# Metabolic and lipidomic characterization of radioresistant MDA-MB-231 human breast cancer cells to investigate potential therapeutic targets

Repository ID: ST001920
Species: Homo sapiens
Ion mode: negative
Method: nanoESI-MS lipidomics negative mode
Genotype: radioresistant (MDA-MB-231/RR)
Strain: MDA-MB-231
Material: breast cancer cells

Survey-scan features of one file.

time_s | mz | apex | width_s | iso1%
113 | 835.7 | 4.1e3 | 3 | -
113 | 861.6 | 3.9e3 | 9 | 57
113 | 624.3 | 3.8e3 | 9 | -
113 | 540.0 | 3.3e3 | 4 | -
113 | 631.7 | 3.0e3 | 4 | -
113 | 1055.5 | 2.9e3 | 2 | 71
113 | 509.0 | 5.0e3 | 5 | -
113 | 810.9 | 3.4e3 | 2 | -
113 | 1061.2 | 3.1e3 | 3 | -
113 | 552.5 | 3.1e3 | 1 | -
113 | 598.2 | 4.4e3 | 3 | -
113 | 1060.8 | 3.0e3 | 11 | -
113 | 569.4 | 2.8e3 | 1 | -
113 | 761.8 | 4.4e3 | 5 | -
113 | 576.9 | 4.4e3 | 3 | -
113 | 580.8 | 4.1e3 | 2 | -
113 | 764.5 | 3.5e3 | 13 | -
113 | 512.1 | 3.3e3 | 4 | -
113 | 1014.3 | 3.0e3 | 3 | -
113 | 561.7 | 5.8e3 | 1 | -
113 | 863.8 | 4.2e3 | 1 | -
113 | 1030.5 | 3.2e3 | 3 | 74
113 | 790.7 | 3.1e3 | 1 | -
113 | 1058.1 | 2.9e3 | 1 | -
113 | 539.2 | 6.0e3 | 4 | -
113 | 597.3 | 5.3e3 | 10 | -
113 | 592.5 | 4.8e3 | 1 | -
113 | 552.0 | 4.4e3 | 6 | -
113 | 1065.0 | 4.1e3 | 9 | -
113 | 749.6 | 4.0e3 | 5 | -
113 | 614.5 | 3.3e3 | 1 | -
113 | 1090.3 | 3.0e3 | 10 | -
114 | 612.1 | 7.0e3 | 2 | -
114 | 484.3 | 2.9e3 | 6 | -
114 | 507.1 | 2.8e3 | 2 | -
114 | 578.4 | 5.4e3 | 1 | -
114 | 806.3 | 4.1e3 | 5 | -
114 | 632.7 | 3.7e3 | 3 | -
114 | 776.5 | 3.5e3 | 5 | -
114 | 761.5 | 6.4e3 | 3 | -
114 | 612.7 | 5.9e3 | 2 | -
114 | 577.2 | 4.8e3 | 5 | -
114 | 805.0 | 3.2e3 | 3 | -
114 | 745.7 | 3.2e3 | 3 | -
114 | 886.7 | 6.6e3 | 2 | -
114 | 577.8 | 6.1e3 | 3 | -
114 | 593.2 | 4.0e3 | 7 | -
114 | 559.8 | 3.9e3 | 1 | -
114 | 591.5 | 3.4e3 | 2 | -
114 | 766.6 | 3.0e3 | 1 | -
114 | 832.7 | 3.0e3 | 3 | -
114 | 581.2 | 4.9e3 | 6 | -
114 | 551.2 | 4.5e3 | 5 | -
114 | 589.4 | 3.3e3 | 5 | -
114 | 1063.9 | 2.8e3 | 4 | -
114 | 810.4 | 3.9e3 | 6 | -
114 | 1012.3 | 3.3e3 | 10 | -
114 | 909.6 | 3.3e3 | 2 | -
114 | 773.5 | 3.3e3 | 2 | -
114 | 588.0 | 5.3e3 | 6 | -
114 | 552.1 | 5.0e3 | 2 | 44
114 | 1068.6 | 4.0e3 | 8 | -
114 | 628.3 | 3.9e3 | 9 | -
114 | 577.4 | 3.7e3 | 9 | -
114 | 631.6 | 3.1e3 | 2 | -
114 | 1056.5 | 3.0e3 | 4 | -
114 | 1091.6 | 3.0e3 | 7 | -
114 | 600.9 | 3.0e3 | 9 | -
114 | 838.4 | 3.0e3 | 7 | -
114 | 577.7 | 5.9e3 | 3 | -
114 | 636.0 | 3.3e3 | 5 | -
114 | 628.3 | 3.2e3 | 6 | 56
114 | 508.5 | 3.2e3 | 7 | -
114 | 1088.6 | 3.0e3 | 1 | -
114 | 1014.8 | 3.0e3 | 4 | -
114 | 816.5 | 2.9e3 | 7 | -
114 | 868.4 | 2.9e3 | 2 | -
114 | 648.1 | 2.9e3 | 6 | -
115 | 587.6 | 6.9e3 | 2 | -
115 | 615.4 | 4.3e3 | 2 | -
115 | 745.6 | 3.5e3 | 2 | -
115 | 618.4 | 2.9e3 | 1 | -
115 | 511.1 | 4.2e3 | 7 | -
115 | 776.5 | 3.5e3 | 6 | -
115 | 775.5 | 3.2e3 | 4 | -
115 | 616.2 | 6.5e3 | 2 | -
115 | 722.6 | 4.5e3 | 7 | 41
115 | 600.3 | 4.8e3 | 7 | -
115 | 567.7 | 4.3e3 | 6 | -
115 | 634.1 | 3.8e3 | 7 | -
115 | 721.6 | 3.4e3 | 5 | -
115 | 1061.8 | 2.9e3 | 3 | -
115 | 820.5 | 2.9e3 | 5 | -
115 | 586.4 | 7.2e3 | 2 | -
115 | 719.6 | 5.3e3 | 5 | -
115 | 863.6 | 4.3e3 | 3 | 72
115 | 613.4 | 4.1e3 | 5 | -
115 | 791.6 | 3.2e3 | 8 | -
115 | 861.8 | 3.1e3 | 2 | -
115 | 846.3 | 3.3e3 | 6 | -
115 | 888.7 | 3.3e3 | 2 | -
115 | 1088.7 | 3.2e3 | 2 | -
115 | 1042.6 | 3.1e3 | 4 | -
115 | 844.4 | 3.1e3 | 2 | -
115 | 775.5 | 4.0e3 | 6 | -
115 | 539.9 | 3.5e3 | 3 | -
115 | 1036.4 | 3.1e3 | 4 | 79
115 | 1029.7 | 2.9e3 | 7 | -
115 | 1093.7 | 2.9e3 | 1 | 67
115 | 656.0 | 2.8e3 | 2 | -
116 | 595.5 | 5.4e3 | 2 | -
116 | 549.3 | 3.3e3 | 9 | -
116 | 634.3 | 3.1e3 | 4 | -
116 | 642.4 | 3.0e3 | 2 | -
116 | 629.7 | 2.8e3 | 1 | -
116 | 618.1 | 4.3e3 | 7 | -
116 | 888.5 | 3.5e3 | 6 | -
116 | 817.4 | 3.2e3 | 3 | -
116 | 1111.2 | 2.8e3 | 2 | -
116 | 633.9 | 3.8e3 | 6 | -
116 | 1068.9 | 3.0e3 | 2 | -
116 | 718.5 | 6.7e3 | 3 | -
116 | 578.7 | 4.5e3 | 2 | -
116 | 758.4 | 4.4e3 | 5 | -
116 | 1044.5 | 2.9e3 | 6 | 95
116 | 808.6 | 6.7e3 | 11 | -
116 | 806.9 | 5.1e3 | 4 | -
116 | 598.4 | 3.3e3 | 6 | -
116 | 1086.8 | 3.1e3 | 4 | -
116 | 624.3 | 3.0e3 | 4 | -
116 | 639.1 | 2.9e3 | 5 | -
116 | 591.0 | 4.0e3 | 6 | -
116 | 1066.2 | 3.7e3 | 1 | -
116 | 560.4 | 3.6e3 | 2 | -
116 | 533.2 | 3.1e3 | 10 | -
116 | 635.8 | 2.8e3 | 5 | -
116 | 565.7 | 5.9e3 | 1 | -
116 | 790.6 | 5.9e3 | 4 | -
116 | 809.5 | 4.6e3 | 9 | -
116 | 575.7 | 3.5e3 | 1 | -
116 | 831.4 | 3.4e3 | 2 | -
117 | 614.2 | 5.1e3 | 10 | -
117 | 614.3 | 4.8e3 | 5 | -
117 | 834.3 | 4.1e3 | 3 | -
117 | 639.3 | 3.3e3 | 3 | -
117 | 762.8 | 2.8e3 | 4 | -
117 | 559.7 | 5.1e3 | 7 | -
117 | 783.9 | 4.6e3 | 5 | -
117 | 551.9 | 3.3e3 | 2 | -
117 | 1030.3 | 3.1e3 | 3 | -
117 | 761.0 | 6.4e3 | 11 | -
117 | 590.3 | 5.4e3 | 4 | -
117 | 748.8 | 4.6e3 | 3 | -
117 | 886.2 | 3.1e3 | 2 | -
117 | 634.6 | 3.1e3 | 4 | -
117 | 1092.6 | 3.0e3 | 2 | -
117 | 632.3 | 5.8e3 | 8 | -
117 | 556.8 | 4.6e3 | 4 | -
117 | 832.5 | 4.0e3 | 3 | -
117 | 1064.5 | 3.6e3 | 3 | -
117 | 599.1 | 3.3e3 | 1 | -
117 | 1108.7 | 3.0e3 | 1 | -
117 | 716.6 | 2.8e3 | 2 | -
117 | 785.0 | 5.1e3 | 1 | -
117 | 1039.6 | 4.3e3 | 2 | -
117 | 811.1 | 3.1e3 | 7 | -
117 | 592.4 | 4.8e3 | 1 | -
117 | 1069.7 | 3.2e3 | 2 | 69
117 | 1086.1 | 2.8e3 | 2 | -
117 | 577.6 | 5.4e3 | 3 | -
117 | 579.2 | 4.3e3 | 3 | -
117 | 598.1 | 3.6e3 | 2 | -
117 | 721.5 | 4.9e3 | 1 | -
117 | 811.4 | 2.9e3 | 4 | -
118 | 587.8 | 6.0e3 | 1 | -
118 | 511.1 | 4.4e3 | 6 | -
118 | 1038.9 | 3.6e3 | 5 | -
118 | 616.8 | 4.6e3 | 3 | -
118 | 836.0 | 4.3e3 | 2 | -
118 | 1088.5 | 3.3e3 | 3 | -
118 | 1062.4 | 3.3e3 | 1 | -
118 | 618.3 | 3.2e3 | 2 | -
118 | 607.4 | 4.1e3 | 1 | -
118 | 540.4 | 3.5e3 | 1 | -
118 | 1043.6 | 3.0e3 | 4 | -
118 | 604.2 | 2.8e3 | 2 | -
118 | 1013.5 | 3.6e3 | 5 | -
118 | 819.6 | 3.5e3 | 1 | -
118 | 568.5 | 4.3e3 | 1 | -
118 | 581.6 | 3.0e3 | 5 | -
118 | 835.7 | 5.2e3 | 3 | -
119 | 762.3 | 4.3e3 | 11 | -
119 | 600.4 | 3.3e3 | 2 | -
119 | 654.9 | 2.8e3 | 13 | -
119 | 1014.2 | 2.8e3 | 1 | -
119 | 612.3 | 6.2e3 | 1 | -
119 | 720.6 | 2.8e3 | 7 | -
119 | 631.0 | 4.1e3 | 7 | -
119 | 616.3 | 6.9e3 | 2 | -
119 | 1059.5 | 2.8e3 | 3 | -
